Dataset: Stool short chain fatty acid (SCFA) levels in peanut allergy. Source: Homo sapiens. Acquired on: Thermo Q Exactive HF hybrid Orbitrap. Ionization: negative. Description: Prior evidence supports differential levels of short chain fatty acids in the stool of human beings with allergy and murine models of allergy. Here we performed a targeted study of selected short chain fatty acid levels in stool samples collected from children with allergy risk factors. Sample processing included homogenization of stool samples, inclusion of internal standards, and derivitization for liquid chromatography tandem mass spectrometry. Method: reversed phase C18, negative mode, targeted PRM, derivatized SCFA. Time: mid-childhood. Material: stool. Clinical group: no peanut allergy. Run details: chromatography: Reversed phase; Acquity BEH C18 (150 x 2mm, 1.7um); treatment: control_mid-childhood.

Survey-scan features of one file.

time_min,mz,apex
10.15,174.9962,1.9e4
10.15,165.0549,1.4e4
10.15,235.9899,1.3e4
10.16,317.1085,7.2e3
10.16,341.1969,5.9e3
10.16,271.9021,5.2e3
10.17,301.0581,1.2e4
10.17,169.0863,1.2e4
10.18,205.0867,1.2e4
10.18,475.8603,5.9e3
10.19,256.1919,6.4e3
10.19,300.9194,6.1e3
10.19,174.9145,2.0e4
10.19,423.2873,7.2e3
10.19,239.0149,5.8e3
10.19,239.1287,5.7e3
10.19,327.8972,5.5e3
10.19,355.8557,4.9e3
10.19,160.8920,4.9e3
10.20,180.9290,1.0e4
10.20,352.8726,5.6e3
10.20,323.9007,5.0e3
10.20,248.8909,4.9e3
10.20,443.0965,6.3e3
10.21,269.0532,7.2e3
10.21,199.8990,6.5e3
10.21,327.1914,5.8e3
10.21,345.8646,5.2e3
10.22,235.8613,1.3e4
10.22,190.8879,5.0e3
10.22,214.9484,4.9e3
10.24,174.9976,1.6e4
10.24,339.9107,8.0e3
10.24,272.9445,5.5e3
10.24,380.9233,4.8e3
10.24,161.0349,1.8e4
10.25,480.2723,9.6e3
10.25,338.1919,2.5e4
10.26,174.9135,1.8e4
10.26,225.1495,5.2e3
10.27,217.9627,1.2e4
10.27,222.0883,5.3e3
10.27,219.9596,5.2e3
10.28,264.1185,6.0e3
10.28,352.8725,5.5e3
10.28,219.9310,5.3e3
10.28,242.8749,1.0e4
10.28,381.0886,7.4e3
10.28,318.0926,2.1e4
10.28,199.8988,6.2e3
10.28,345.8943,5.0e3
10.29,305.0823,3.0e4
10.29,445.1485,5.9e3
10.29,308.1257,5.9e3
10.30,315.0739,8.0e3
10.30,225.9155,5.3e3
10.31,323.1154,2.1e4
10.31,196.9465,7.9e3
10.31,369.1209,6.1e3
10.31,386.1112,5.1e3
10.32,489.8301,5.4e3
10.33,199.8989,7.0e3
10.33,441.8932,4.8e3
10.34,339.9120,7.7e3
10.34,211.0973,5.7e3
10.34,301.9346,4.9e3
10.34,410.8784,6.0e3
10.34,222.8858,5.5e3
10.34,239.1288,5.1e3
10.35,217.1443,9.1e3
10.35,241.1446,5.5e3
10.35,215.0096,2.2e4
10.35,174.9966,1.9e4
10.35,327.2181,1.4e4
10.35,181.0160,9.5e3
10.35,472.8312,5.2e3
10.35,380.9232,5.0e3
10.35,415.8671,4.8e3
10.36,421.1719,5.7e3
10.36,159.1019,5.5e3
10.36,261.1890,7.5e3
10.37,235.9907,1.3e4
10.37,354.8960,5.5e3
10.37,215.0511,2.4e4
10.37,173.1177,1.6e4
10.38,442.0759,5.6e3
10.38,210.9297,6.0e3
10.39,379.0802,1.3e4
10.39,199.1336,7.4e3
10.39,199.8978,6.3e3
10.39,250.0470,5.0e3
10.39,180.9301,6.8e3
10.39,339.9118,6.4e3
10.39,445.8320,5.5e3
10.39,285.2074,4.8e3
10.40,320.8713,5.0e3
10.41,433.8372,4.9e3
10.42,310.8625,5.2e3
10.42,420.1685,2.3e4
10.42,180.9299,7.0e3
10.43,157.9304,5.9e3
10.43,327.2181,1.3e4
10.43,253.1387,4.8e3
10.44,242.1762,4.8e3
10.45,225.9155,5.4e3
10.45,397.1167,6.3e3
10.46,339.9098,5.5e3
10.46,366.8878,5.0e3
10.47,384.1492,2.0e4
10.47,447.1277,1.2e4
10.47,221.0817,8.9e3
10.49,174.9146,2.0e4
10.49,235.8622,1.2e4
10.49,180.9293,9.1e3
10.49,339.9115,6.9e3
10.51,325.1484,9.7e3
10.52,215.0097,1.8e4
10.52,242.8751,9.3e3
10.52,196.9463,7.5e3
10.52,261.1891,5.3e3
10.52,257.8568,4.9e3
10.54,293.1797,5.2e3
10.54,174.9964,2.0e4
10.54,235.9904,1.3e4
10.54,312.8366,5.7e3
10.55,180.9299,6.7e3
10.55,316.8876,5.5e3
10.55,363.8763,5.0e3
10.55,159.1019,4.9e3
10.55,313.1483,1.1e4
10.55,237.9076,4.9e3
10.55,457.1849,6.6e3
10.56,185.0813,6.2e3
10.56,360.9747,4.9e3
10.57,284.9322,5.2e3
10.58,346.1776,1.2e4
10.58,478.8659,5.0e3
10.59,372.1761,2.0e4
10.59,270.0888,9.9e3
10.60,174.9144,2.0e4
10.60,180.9293,9.6e3
10.60,475.8603,5.1e3
10.60,327.2181,8.3e3
10.60,351.1243,6.8e3
10.60,263.8896,5.6e3
10.60,283.1013,1.6e4
10.60,453.2864,1.5e4
10.60,366.9311,5.2e3
10.61,433.8372,5.0e3
10.61,290.1977,2.3e4
10.61,227.1288,2.0e4
10.61,235.8618,1.3e4
10.61,162.9818,4.9e3
10.62,339.9110,8.3e3
10.62,295.8821,4.8e3
10.63,297.0474,7.5e3
10.63,315.0582,7.2e3
10.63,210.9289,5.5e3
10.64,329.2338,1.1e4
10.64,475.1981,5.5e3
10.64,355.8557,5.1e3
10.65,262.1200,1.9e4
10.65,174.9956,1.7e4
10.65,242.8754,9.7e3
10.65,347.1001,1.2e4
10.66,196.9465,7.5e3
10.66,339.9119,7.4e3
10.66,355.8619,5.2e3
10.66,435.8945,4.9e3
10.67,414.1505,2.0e4
10.68,215.0097,1.5e4
10.68,199.8990,7.5e3
10.68,366.1442,6.2e3
10.68,167.8360,5.0e3
10.70,235.8618,1.3e4
10.70,445.8321,5.6e3
10.70,248.8909,5.3e3
10.70,218.8535,5.1e3
10.71,365.1408,3.1e4
10.71,352.8725,4.9e3
10.71,255.1513,1.9e4
10.71,152.0219,7.0e3
10.72,433.1285,7.2e3
10.72,416.8473,5.2e3
10.73,280.9385,5.3e3
10.75,313.1157,1.8e4
10.75,286.0967,1.4e4
10.75,288.0937,5.9e3
10.75,462.8797,5.8e3
10.76,174.9142,1.9e4
10.76,235.8615,1.3e4
10.76,315.1815,9.1e3
10.76,180.9292,9.0e3
10.77,351.9011,5.3e3
10.78,166.9259,4.9e3
10.78,327.1913,6.0e3
10.78,323.9007,4.9e3
10.78,339.9111,8.1e3
10.78,312.8588,5.2e3
10.78,316.8899,4.9e3
10.79,199.0760,2.6e4
10.79,366.8878,5.3e3
10.80,482.2051,1.4e4
10.80,199.8991,6.7e3
10.81,352.8726,5.2e3
10.81,415.8671,5.2e3
10.81,274.9605,4.9e3
10.82,325.1483,5.9e3
10.82,483.3334,2.1e4
10.83,343.0799,1.3e4
10.83,188.0348,9.5e3
10.83,300.9193,5.1e3
10.84,299.0635,1.1e4
10.84,339.9112,7.4e3
10.84,237.9447,6.7e3
10.85,266.9480,1.0e4
10.85,366.8878,5.1e3
10.85,187.1334,1.8e4
10.85,272.0447,1.0e4
10.86,356.2295,5.2e3
10.87,235.8628,1.2e4
10.87,194.0898,8.2e3
10.87,249.9193,5.7e3
10.88,174.9150,1.8e4
10.88,278.1340,1.2e4
10.88,341.1297,6.4e3
10.88,324.1396,1.1e4
10.89,482.2052,1.7e4
10.89,387.8764,5.9e3
10.90,436.1995,4.9e3
10.90,481.0426,8.0e3
10.91,345.8644,5.4e3
10.91,242.1761,5.2e3
10.92,265.1424,2.2e4
10.93,333.1367,7.2e3
10.93,333.1301,5.2e3
10.93,222.8857,5.0e3
10.94,168.9196,4.9e3
10.96,361.0637,5.5e3
10.97,185.0062,5.2e3
